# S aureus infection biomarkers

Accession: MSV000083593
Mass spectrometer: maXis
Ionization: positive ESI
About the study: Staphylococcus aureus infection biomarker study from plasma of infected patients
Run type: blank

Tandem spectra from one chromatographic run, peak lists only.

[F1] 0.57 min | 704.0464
| m/z | I |
| :--- | :--- |
| 421.4267 | 0.05 |
| 602.0081 | 0.14 |
| 644.0099 | 1.00 |
| 645.0184 | 0.14 |

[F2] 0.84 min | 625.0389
| m/z | I |
| :--- | :--- |
| 393.9706 | 0.05 |
| 455.9847 | 0.03 |
| 475.9933 | 0.04 |
| 477.9914 | 0.06 |
| 540.0058 | 0.15 |
| 541.0092 | 0.04 |
| 558.0186 | 0.05 |
| 622.0292 | 1.00 |
| 623.0341 | 0.34 |

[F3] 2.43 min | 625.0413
| m/z | I |
| :--- | :--- |
| 331.9538 | 0.03 |
| 393.9687 | 0.05 |
| 415.9719 | 0.04 |
| 455.9878 | 0.04 |
| 475.9929 | 0.04 |
| 477.9896 | 0.07 |
| 540.0047 | 0.17 |
| 541.0107 | 0.04 |
| 558.0166 | 0.06 |
| 622.0283 | 1.00 |
| 623.0314 | 0.35 |

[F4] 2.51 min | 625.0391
| m/z | I |
| :--- | :--- |
| 393.9702 | 0.04 |
| 475.9915 | 0.04 |
| 477.9881 | 0.07 |
| 540.0074 | 0.15 |
| 541.0073 | 0.05 |
| 558.0181 | 0.07 |
| 622.0284 | 1.00 |
| 623.0305 | 0.32 |

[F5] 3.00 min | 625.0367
| m/z | I |
| :--- | :--- |
| 393.9724 | 0.03 |
| 475.9980 | 0.04 |
| 477.9902 | 0.06 |
| 540.0075 | 0.14 |
| 541.0104 | 0.04 |
| 558.0180 | 0.06 |
| 622.0302 | 1.00 |
| 623.0322 | 0.29 |

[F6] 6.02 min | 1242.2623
| m/z | I |
| :--- | :--- |
| 120.0797 | 0.17 |
| 121.0868 | 0.07 |
| 129.0985 | 0.13 |
| 130.0435 | 0.14 |
| 136.0734 | 0.27 |
| 147.0733 | 0.14 |
| 169.0926 | 0.11 |
| 216.1015 | 0.11 |
| 219.1500 | 0.07 |
| 230.1133 | 0.07 |
| 234.1273 | 0.11 |
| 248.1243 | 0.46 |
| 249.1272 | 0.08 |
| 270.1407 | 0.27 |
| 271.1434 | 0.08 |
| 287.1283 | 0.08 |
| 288.1562 | 0.35 |
| 311.1399 | 0.07 |
| 375.2043 | 0.07 |
| 392.1979 | 0.07 |
| 398.1990 | 0.12 |
| 400.2128 | 0.08 |
| 416.2115 | 1.00 |
| 417.2138 | 0.13 |
| 440.2113 | 0.07 |
| 529.2612 | 0.08 |
| 545.2664 | 0.09 |
| 702.3482 | 0.08 |

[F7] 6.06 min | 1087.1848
| m/z | I |
| :--- | :--- |
| 120.0780 | 0.65 |
| 121.0770 | 0.14 |
| 136.0737 | 0.69 |
| 147.0750 | 0.29 |
| 169.0920 | 0.24 |
| 173.1231 | 0.13 |
| 201.1255 | 0.14 |
| 212.1004 | 0.15 |
| 216.0982 | 0.15 |
| 219.1471 | 0.14 |
| 225.1211 | 0.11 |
| 229.1222 | 0.12 |
| 230.1100 | 0.21 |
| 234.1218 | 0.11 |
| 248.1224 | 0.28 |
| 269.1251 | 0.22 |
| 270.1425 | 0.39 |
| 288.1507 | 0.43 |
| 319.1638 | 0.13 |
| 376.1852 | 0.14 |
| 398.2029 | 0.34 |
| 400.2183 | 0.16 |
| 416.2150 | 1.00 |
| 417.2134 | 0.23 |
| 440.2127 | 0.22 |
| 455.2224 | 0.16 |
| 522.2411 | 0.13 |
| 944.4786 | 0.12 |

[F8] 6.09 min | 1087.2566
| m/z | I |
| :--- | :--- |
| 120.0792 | 1.00 |
| 129.0990 | 0.36 |
| 130.0495 | 0.14 |
| 136.0733 | 0.82 |
| 137.0778 | 0.17 |
| 147.0752 | 0.28 |
| 159.0767 | 0.12 |
| 169.0969 | 0.31 |
| 173.1315 | 0.12 |
| 216.0939 | 0.31 |
| 230.1096 | 0.18 |
| 234.1242 | 0.23 |
| 248.1238 | 0.35 |
| 251.1036 | 0.13 |
| 269.1198 | 0.13 |
| 270.1552 | 0.17 |
| 283.1382 | 0.12 |
| 288.1500 | 0.41 |
| 311.1347 | 0.13 |
| 311.1748 | 0.21 |
| 330.1793 | 0.15 |
| 359.1645 | 0.15 |
| 376.1825 | 0.14 |
| 384.1924 | 0.17 |
| 398.2003 | 0.29 |
| 416.2130 | 0.93 |
| 417.2133 | 0.21 |
| 440.2195 | 0.25 |

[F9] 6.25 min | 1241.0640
| m/z | I |
| :--- | :--- |
| 101.0668 | 0.14 |
| 120.0788 | 0.18 |
| 129.1021 | 0.34 |
| 130.0477 | 0.29 |
| 136.0756 | 0.34 |
| 147.0734 | 0.21 |
| 169.0963 | 0.12 |
| 184.0710 | 0.11 |
| 201.1197 | 0.11 |
| 216.0973 | 0.11 |
| 230.1138 | 0.19 |
| 231.1013 | 0.11 |
| 247.1408 | 0.12 |
| 248.1236 | 0.80 |
| 252.1300 | 0.12 |
| 269.1224 | 0.10 |
| 270.1465 | 0.26 |
| 288.1544 | 0.38 |
| 311.1449 | 0.13 |
| 311.1665 | 0.13 |
| 382.2023 | 0.14 |
| 398.2002 | 0.33 |
| 400.2270 | 0.10 |
| 416.2109 | 1.00 |
| 417.2185 | 0.29 |
| 440.2105 | 0.12 |
| 626.3009 | 0.14 |
| 702.3450 | 0.15 |

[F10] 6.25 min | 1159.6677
| m/z | I |
| :--- | :--- |
| 120.0791 | 0.45 |
| 129.1001 | 0.13 |
| 130.0491 | 0.11 |
| 136.0744 | 0.68 |
| 147.0740 | 0.23 |
| 169.0965 | 0.17 |
| 199.1096 | 0.09 |
| 201.1174 | 0.10 |
| 223.1106 | 0.08 |
| 226.1178 | 0.09 |
| 230.1109 | 0.22 |
| 234.1217 | 0.08 |
| 248.1243 | 0.48 |
| 261.1573 | 0.11 |
| 270.1400 | 0.30 |
| 288.1479 | 0.21 |
| 311.1284 | 0.10 |
| 365.1876 | 0.12 |
| 381.1719 | 0.09 |
| 398.2035 | 0.19 |
| 416.2104 | 1.00 |
| 417.2173 | 0.22 |
| 440.2141 | 0.10 |
| 472.2338 | 0.09 |
| 544.2759 | 0.10 |
| 645.3123 | 0.09 |
| 702.3400 | 0.09 |
| 944.4612 | 0.09 |

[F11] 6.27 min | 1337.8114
| m/z | I |
| :--- | :--- |
| 84.0804 | 0.07 |
| 120.0667 | 0.11 |
| 129.1021 | 0.10 |
| 136.0730 | 0.21 |
| 137.0805 | 0.09 |
| 141.0956 | 0.07 |
| 147.0777 | 0.16 |
| 169.0956 | 0.06 |
| 171.1103 | 0.08 |
| 184.0705 | 0.14 |
| 201.1201 | 0.10 |
| 234.1229 | 0.08 |
| 247.1394 | 0.08 |
| 248.1240 | 0.41 |
| 249.1226 | 0.07 |
| 270.1438 | 0.23 |
| 288.1528 | 0.28 |
| 301.1468 | 0.08 |
| 380.1761 | 0.09 |
| 382.2064 | 0.07 |
| 398.1922 | 0.09 |
| 416.2132 | 1.00 |
| 417.2131 | 0.13 |
| 418.2383 | 0.07 |
| 511.2456 | 0.07 |
| 626.2691 | 0.06 |
| 684.3274 | 0.08 |
| 702.3388 | 0.12 |

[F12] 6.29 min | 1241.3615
| m/z | I |
| :--- | :--- |
| 120.0767 | 0.51 |
| 129.1013 | 0.23 |
| 136.0733 | 0.34 |
| 147.0719 | 0.19 |
| 169.0968 | 0.12 |
| 170.0436 | 0.09 |
| 173.0903 | 0.13 |
| 191.1009 | 0.10 |
| 212.1043 | 0.09 |
| 219.1494 | 0.22 |
| 223.1055 | 0.11 |
| 230.1157 | 0.14 |
| 248.1254 | 0.53 |
| 251.1028 | 0.09 |
| 270.1443 | 0.22 |
| 283.1581 | 0.09 |
| 288.1554 | 0.29 |
| 311.1441 | 0.09 |
| 382.2041 | 0.09 |
| 383.1962 | 0.13 |
| 398.2064 | 0.27 |
| 416.2149 | 1.00 |
| 417.2166 | 0.13 |
| 440.2145 | 0.24 |
| 511.2478 | 0.11 |
| 684.3288 | 0.10 |
| 702.3266 | 0.11 |
| 815.4302 | 0.09 |
